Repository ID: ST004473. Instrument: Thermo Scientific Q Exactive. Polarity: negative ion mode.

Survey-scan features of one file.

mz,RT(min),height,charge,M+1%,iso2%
156.998,16.71,5.0e5,-,-,-
125.900,16.73,2.2e5,-,-,-
97.007,16.73,2.0e5,-,-,-
96.939,16.74,5.9e5,-,-,-
235.954,16.75,3.2e5,-,-,-
74.025,16.75,3.4e5,-,-,-
116.973,16.76,2.5e5,-,-,-
156.005,16.76,3.3e5,-,-,-
141.082,16.76,2.4e5,-,-,-
125.900,16.77,2.1e5,-,-,-
141.071,16.77,9.5e5,-,-,-
97.001,16.77,4.8e5,-,-,-
96.940,16.77,4.0e5,-,-,-
140.963,16.79,1.7e6,-,-,-
140.952,16.79,5.5e5,-,-,-
103.040,16.79,2.9e5,-,-,-
141.083,16.79,2.6e5,-,-,-
157.006,16.79,2.0e5,-,-,-
106.041,16.80,5.4e5,-,-,-
134.973,16.80,2.1e5,-,-,-
101.024,16.81,5.4e5,-,-,-
87.009,16.81,5.3e5,-,-,-
74.025,16.81,4.2e5,-,-,-
125.900,16.81,2.3e5,-,-,-
100.986,16.82,7.4e5,-,-,-
123.902,16.82,6.5e5,-,-,-
144.976,16.82,5.3e5,-,-,-
116.935,16.82,2.8e5,-,-,-
121.031,16.82,1.5e6,-,-,-
141.083,16.83,1.0e6,-,-,-
220.945,16.83,4.0e5,-,-,-
154.928,16.83,2.1e5,-,-,-
140.953,16.83,1.3e6,-,-,-
116.973,16.83,9.9e5,-,-,-
162.960,16.83,6.7e5,-,-,-
120.035,16.83,4.7e5,-,-,-
83.025,16.83,2.8e5,-,-,-
276.950,16.84,3.8e5,-,-,-
240.947,16.84,3.4e5,-,-,-
116.935,16.84,2.9e5,-,-,-
320.914,16.84,2.0e5,-,-,-
176.984,16.84,1.7e6,-,-,-
262.955,16.84,9.8e5,1,6,-
188.939,16.84,2.8e5,-,-,-
298.932,16.85,7.8e5,-,-,-
105.989,16.85,7.3e5,-,-,-
98.974,16.85,3.2e5,-,-,-
228.932,16.85,2.8e5,-,-,-
306.919,16.85,2.2e5,-,-,-
126.905,16.85,1.6e6,-,-,-
87.009,16.85,5.7e5,-,-,-
119.017,16.86,1.3e6,-,-,-
75.009,16.86,9.2e5,-,-,-
158.939,16.86,4.1e5,-,-,-
116.929,16.86,1.7e6,-,-,-
258.987,16.86,6.1e5,-,-,-
101.981,16.86,6.0e5,-,-,-
172.958,16.87,1.5e6,-,-,-
270.943,16.87,9.0e5,-,-,-
352.946,16.87,8.6e5,1,12,-
156.998,16.87,4.7e5,-,-,-
196.984,16.87,4.4e5,-,-,-
310.935,16.87,3.5e5,-,-,-
96.977,16.87,2.8e5,-,-,-
380.935,16.87,4.8e5,-,-,-
116.973,16.88,1.6e6,-,-,-
200.955,16.88,8.3e5,-,-,-
101.981,16.88,7.3e5,-,-,-
100.010,16.88,5.5e5,-,-,-
131.083,16.88,2.8e5,-,-,-
330.964,16.88,2.4e5,-,-,-
299.006,16.88,2.0e5,-,-,-
484.920,16.88,1.9e5,-,-,-
116.072,16.88,1.2e6,-,-,-
302.948,16.88,2.8e5,-,-,-
76.970,16.88,2.4e5,-,-,-
145.971,16.88,2.4e5,-,-,-
232.979,16.89,3.8e5,-,-,-
344.959,16.89,8.0e5,-,-,-
386.943,16.89,5.4e5,-,-,-
304.940,16.89,4.5e5,-,-,-
96.940,16.89,2.5e5,-,-,-
181.089,16.89,2.4e5,-,-,-
162.940,16.89,2.1e5,-,-,-
358.954,16.89,1.9e5,-,-,-
154.947,16.90,3.1e5,-,-,-
235.954,16.90,2.6e5,-,-,-
384.951,16.90,2.5e5,-,-,-
82.003,16.90,2.6e5,-,-,-
470.925,16.90,1.9e5,-,-,-
242.965,16.90,1.9e5,-,-,-
130.088,16.92,1.6e6,-,-,-
196.994,16.92,4.9e5,-,-,-
283.961,16.92,2.9e5,-,-,-
223.150,16.92,2.8e5,-,-,-
434.949,16.92,6.9e5,-,-,-
247.985,16.92,5.2e5,-,-,-
179.976,16.92,3.4e5,-,-,-
466.954,16.92,2.5e5,-,-,-
134.048,16.92,2.4e5,-,-,-
263.147,16.92,2.0e5,-,-,-
73.029,16.93,4.2e5,-,-,-
304.857,16.93,5.0e5,-,-,-
106.041,16.94,8.9e5,-,-,-
138.988,16.94,2.4e5,-,-,-
89.024,16.94,1.4e6,-,-,-
494.970,16.94,4.5e5,-,-,-
224.015,16.95,2.4e5,-,-,-
118.970,16.95,7.9e5,-,-,-
305.198,16.95,5.6e5,-,-,-
82.003,16.95,3.3e5,-,-,-
227.005,16.95,3.2e5,-,-,-
412.967,16.95,2.5e5,-,-,-
387.274,16.95,2.4e5,-,-,-
475.950,16.95,2.4e5,-,-,-
522.957,16.95,2.0e5,-,-,-
182.013,16.96,1.2e6,-,-,-
462.938,16.96,3.1e5,-,-,-
386.785,16.96,3.1e5,-,-,-
180.931,16.96,3.2e5,-,-,-
248.986,16.96,2.3e5,-,-,-
120.017,16.97,3.5e5,-,-,-
142.320,16.97,1.9e5,-,-,-
197.049,16.97,7.5e5,-,-,-
166.984,16.97,6.8e5,-,-,-
180.042,16.97,5.1e5,-,-,-
121.014,16.97,3.0e5,-,-,-
557.953,16.97,2.4e5,-,-,-
106.041,16.98,1.4e6,-,-,-
516.952,16.98,7.6e5,-,-,-
468.946,16.98,7.3e5,-,-,-
142.075,16.98,4.3e5,-,-,-
83.025,16.98,3.6e5,-,-,-
638.948,16.98,3.1e5,-,-,-
263.151,16.98,2.7e5,-,-,-
369.981,16.98,2.0e5,-,-,-
109.041,16.98,1.9e5,-,-,-
98.975,16.98,2.8e5,-,-,-
137.028,16.98,2.4e5,-,-,-
450.980,16.99,1.7e6,1,14,-
304.853,16.99,9.1e5,-,-,-
386.781,16.99,4.1e5,-,-,-
262.875,16.99,2.6e5,-,-,-
486.982,16.99,2.0e5,-,-,-
180.038,16.99,5.3e5,-,-,-
141.965,16.99,4.4e5,-,-,-
221.031,16.99,2.9e5,-,-,-
630.960,16.99,2.2e5,-,-,-
674.950,16.99,1.9e5,-,-,-
265.075,17.00,3.8e5,-,-,-
99.037,17.00,3.1e5,-,-,-
78.959,17.00,1.5e6,-,-,-
305.195,17.00,1.1e6,-,-,-
387.272,17.00,5.2e5,-,-,-
307.003,17.00,2.3e5,-,-,-
469.357,17.00,2.1e5,-,-,-
345.223,17.00,2.0e5,-,-,-
120.038,17.01,5.7e5,1,12,-
305.225,17.01,3.7e5,-,-,-
203.033,17.01,2.7e5,-,-,-
223.129,17.01,1.3e6,-,-,-
75.009,17.01,7.8e5,-,-,-
696.933,17.01,2.8e5,-,-,-
262.877,17.01,2.3e5,-,-,-
227.087,17.01,2.3e5,-,-,-
344.811,17.01,2.0e5,-,-,-
304.851,17.02,1.2e6,1,7,-
224.999,17.02,9.3e5,-,-,-
122.022,17.02,7.8e5,-,-,-
468.703,17.02,2.3e5,-,-,-
226.028,17.02,1.9e5,-,-,-
386.780,17.02,5.7e5,-,-,-
721.959,17.02,3.7e5,-,-,-
524.968,17.02,3.6e5,-,-,-
648.472,17.02,2.4e5,-,-,-
542.968,17.02,2.4e5,-,-,-
222.912,17.03,1.6e6,-,-,-
587.475,17.03,5.0e5,-,-,-
554.991,17.03,3.3e5,-,-,-
624.484,17.03,2.1e5,-,-,-
606.943,17.03,2.0e5,-,-,-
680.958,17.03,1.4e6,-,-,-
598.955,17.03,9.4e5,-,-,-
447.968,17.03,2.6e5,-,-,-
710.970,17.03,2.2e5,-,-,-
200.972,17.03,2.0e5,-,-,-
330.989,17.03,1.9e5,-,-,-
307.998,17.04,3.7e5,-,-,-
98.974,17.04,2.3e5,-,-,-
345.220,17.04,2.1e5,-,-,-
443.997,17.04,2.0e5,-,-,-
794.966,17.04,1.9e5,-,-,-
463.969,17.04,4.1e5,-,-,-
181.087,17.04,2.9e5,-,-,-
155.033,17.04,2.2e5,-,-,-
78.959,17.05,1.3e6,-,-,-
131.083,17.05,1.1e6,-,-,-
263.149,17.05,2.6e5,-,-,-
171.028,17.05,2.2e5,-,-,-
583.482,17.05,2.0e5,-,-,-
213.086,17.05,1.1e6,-,-,-
565.969,17.06,3.7e5,-,-,-
636.464,17.06,2.8e5,-,-,-
430.984,17.06,2.5e5,-,-,-
509.988,17.06,2.3e5,-,-,-
576.973,17.06,6.1e5,-,-,-
305.232,17.06,4.0e5,-,-,-
344.813,17.06,2.7e5,-,-,-
504.971,17.07,8.6e5,2,39,-
878.961,17.07,3.3e5,-,-,-
722.461,17.07,2.4e5,-,-,-
570.960,17.07,2.1e5,-,-,-
755.977,17.07,2.1e5,-,-,-
658.976,17.07,1.0e6,-,-,-
632.952,17.07,6.2e5,-,-,-
222.891,17.07,6.0e5,-,-,-
304.815,17.07,5.0e5,-,-,-
513.488,17.07,4.6e5,-,-,-
606.971,17.07,4.2e5,-,-,-
520.973,17.07,2.9e5,-,-,-
587.962,17.07,2.3e5,-,-,-
389.291,17.07,2.2e5,-,-,-
386.729,17.07,2.1e5,-,-,-
532.983,17.08,1.4e6,-,-,-
305.229,17.08,6.3e5,-,-,-
751.975,17.08,3.3e5,-,-,-
554.040,17.08,2.3e5,-,-,-
626.945,17.08,2.0e5,-,-,-
512.958,17.08,1.9e5,-,-,-
223.150,17.08,6.6e5,-,-,-
796.959,17.08,4.3e5,-,-,-
387.322,17.08,3.0e5,-,-,-
636.994,17.08,3.0e5,-,-,-
735.008,17.08,2.4e5,-,-,-
198.976,17.09,5.4e5,-,-,-
225.995,17.09,4.6e5,-,-,-
390.001,17.09,3.7e5,-,-,-
136.991,17.09,2.8e5,-,-,-
550.950,17.09,7.3e5,-,-,-
82.003,17.09,6.6e5,-,-,-
647.972,17.09,4.7e5,-,-,-
471.985,17.09,4.6e5,-,-,-
688.975,17.09,3.7e5,-,-,-
183.014,17.09,3.7e5,-,-,-
424.983,17.09,3.3e5,-,-,-
720.951,17.09,2.9e5,-,-,-
336.971,17.09,2.5e5,-,-,-
778.936,17.09,2.5e5,-,-,-
223.123,17.10,1.3e6,-,-,-
545.972,17.10,1.1e6,-,-,-
305.188,17.10,1.0e6,-,-,-
329.988,17.10,7.3e5,-,-,-
541.979,17.10,4.7e5,-,-,-
493.492,17.10,3.7e5,-,-,-
180.932,17.10,2.9e5,-,-,-
669.969,17.10,2.8e5,-,-,-
630.960,17.10,2.6e5,-,-,-
469.345,17.10,2.1e5,-,-,-
512.986,17.10,9.7e5,-,-,-
387.262,17.10,5.4e5,-,-,-
944.007,17.10,3.0e5,-,-,-
604.474,17.10,2.5e5,-,-,-
681.459,17.10,2.4e5,-,-,-
636.465,17.10,2.1e5,-,-,-
118.970,17.11,8.7e5,-,-,-
676.965,17.11,3.7e5,2,73,-
659.979,17.11,2.5e5,-,-,-
967.967,17.11,2.2e5,-,-,-
614.986,17.11,1.3e6,-,-,-
594.963,17.11,4.5e5,-,-,-
583.483,17.11,2.6e5,-,-,-
769.022,17.11,2.2e5,-,-,-
786.923,17.11,2.2e5,-,-,-
411.992,17.12,1.3e6,1,25,-
365.964,17.12,4.1e5,-,-,-
717.018,17.12,3.7e5,-,-,-
459.095,17.12,3.6e5,-,-,-
886.467,17.12,3.2e5,-,-,-
804.464,17.12,2.5e5,-,-,-
794.966,17.12,2.2e5,-,-,-
697.958,17.12,2.1e5,-,-,-
78.959,17.12,1.3e6,-,-,-
105.038,17.12,5.3e5,-,-,-
673.029,17.12,3.6e5,-,-,-
529.970,17.12,2.6e5,-,-,-
591.970,17.12,2.3e5,-,-,-
624.984,17.13,2.5e5,-,-,-
942.996,17.13,2.2e5,-,-,-
364.978,17.13,1.9e5,-,-,-
639.956,17.13,4.7e5,-,-,-
845.466,17.13,2.5e5,-,-,-
729.946,17.13,2.3e5,-,-,-
740.978,17.14,7.0e5,-,-,-
721.959,17.14,4.1e5,-,-,-
541.979,17.14,4.0e5,-,-,-
548.957,17.14,2.6e5,-,-,-
927.966,17.14,2.6e5,-,-,-
124.002,17.14,2.4e5,-,-,-
99.038,17.14,2.1e5,-,-,-
762.962,17.14,1.2e6,-,-,-
304.820,17.14,6.8e5,-,-,-
82.003,17.14,6.1e5,-,-,-
606.972,17.14,4.6e5,-,-,-
904.984,17.14,3.5e5,-,-,-
681.961,17.14,3.3e5,-,-,-
759.468,17.14,3.0e5,-,-,-
331.000,17.14,2.9e5,-,-,-
139.731,17.14,2.7e5,-,-,-
276.950,17.14,2.4e5,-,-,-
106.041,17.15,5.4e5,-,-,-
881.973,17.15,4.7e5,-,-,-
386.730,17.15,4.0e5,-,-,-
557.952,17.15,3.2e5,-,-,-
109.041,17.15,2.9e5,-,-,-
242.965,17.15,2.5e5,-,-,-
676.964,17.15,4.1e5,-,-,-
546.474,17.15,3.7e5,-,-,-
181.088,17.15,3.2e5,-,-,-
903.507,17.15,3.1e5,-,-,-
526.987,17.15,2.8e5,-,-,-
669.967,17.15,2.8e5,-,-,-
860.938,17.15,2.7e5,-,-,-
874.985,17.15,2.5e5,-,-,-
718.962,17.15,2.5e5,-,-,-
83.025,17.15,2.4e5,-,-,-
967.968,17.15,2.3e5,-,-,-
822.981,17.16,5.9e5,-,-,-
362.982,17.16,5.8e5,-,-,-
838.544,17.16,2.6e5,-,-,-
483.966,17.16,2.4e5,-,-,-
127.997,17.16,1.5e6,-,-,-
282.975,17.16,2.6e5,-,-,-
837.981,17.16,2.4e5,-,-,-
595.492,17.17,3.5e5,-,-,-
553.960,17.17,2.7e5,-,-,-
534.981,17.17,3.6e5,-,-,-
751.978,17.17,3.2e5,-,-,-
802.953,17.17,3.2e5,-,-,-
128.005,17.17,2.7e5,-,-,-
488.984,17.17,2.3e5,-,-,-
295.089,17.18,4.8e5,-,-,-
910.993,17.18,2.5e5,-,-,-
493.995,17.18,1.0e6,-,-,-
387.274,17.18,1.0e6,-,-,-
141.235,17.18,4.6e5,-,-,-
594.962,17.18,4.5e5,-,-,-
469.360,17.18,4.4e5,-,-,-
387.316,17.18,4.3e5,-,-,-
674.978,17.18,3.5e5,-,-,-
710.974,17.18,3.4e5,-,-,-
494.970,17.18,3.4e5,-,-,-
570.987,17.18,2.7e5,-,-,-
668.977,17.19,1.7e6,-,-,-
142.075,17.19,5.5e5,-,-,-
914.986,17.19,5.4e5,-,-,-
222.909,17.19,5.1e5,-,-,-
140.799,17.19,4.8e5,-,-,-
389.006,17.19,4.7e5,-,-,-
304.847,17.19,4.4e5,-,-,-
591.993,17.19,3.1e5,-,-,-
99.038,17.19,2.3e5,-,-,-
627.976,17.20,1.4e6,-,-,-
118.970,17.20,8.5e5,-,-,-
767.984,17.20,2.5e5,-,-,-
586.975,17.20,1.3e6,2,40,-
471.009,17.20,9.5e5,-,-,-
644.974,17.20,4.8e5,-,-,-
841.470,17.20,3.0e5,-,-,-
729.946,17.20,2.8e5,-,-,-
882.474,17.20,2.4e5,-,-,-
803.962,17.21,4.0e5,-,-,-
210.000,17.21,3.0e5,-,-,-
659.978,17.21,2.6e5,-,-,-
304.823,17.21,6.7e5,-,-,-
891.526,17.21,3.5e5,-,-,-
624.974,17.21,2.6e5,-,-,-
956.487,17.21,2.2e5,-,-,-
521.970,17.22,4.9e5,-,-,-
721.959,17.22,4.7e5,-,-,-
885.966,17.22,4.6e5,-,-,-
659.002,17.22,3.9e5,-,-,-
633.980,17.22,3.6e5,-,-,-
927.468,17.22,2.9e5,-,-,-
262.878,17.22,2.8e5,-,-,-
962.049,17.22,2.7e5,-,-,-
677.962,17.22,2.6e5,-,-,-
291.008,17.22,1.2e6,-,-,-
665.485,17.22,5.0e5,-,-,-
377.092,17.22,3.2e5,-,-,-
751.982,17.22,2.7e5,-,-,-
594.990,17.23,1.1e6,-,-,-
373.011,17.23,8.9e5,-,-,-
710.480,17.23,8.9e5,-,-,-
82.003,17.23,7.1e5,-,-,-
714.956,17.23,6.7e5,-,-,-
944.007,17.23,5.3e5,-,-,-
647.973,17.23,5.0e5,-,-,-
451.988,17.23,3.8e5,-,-,-
878.962,17.23,3.7e5,-,-,-
307.998,17.23,3.6e5,-,-,-
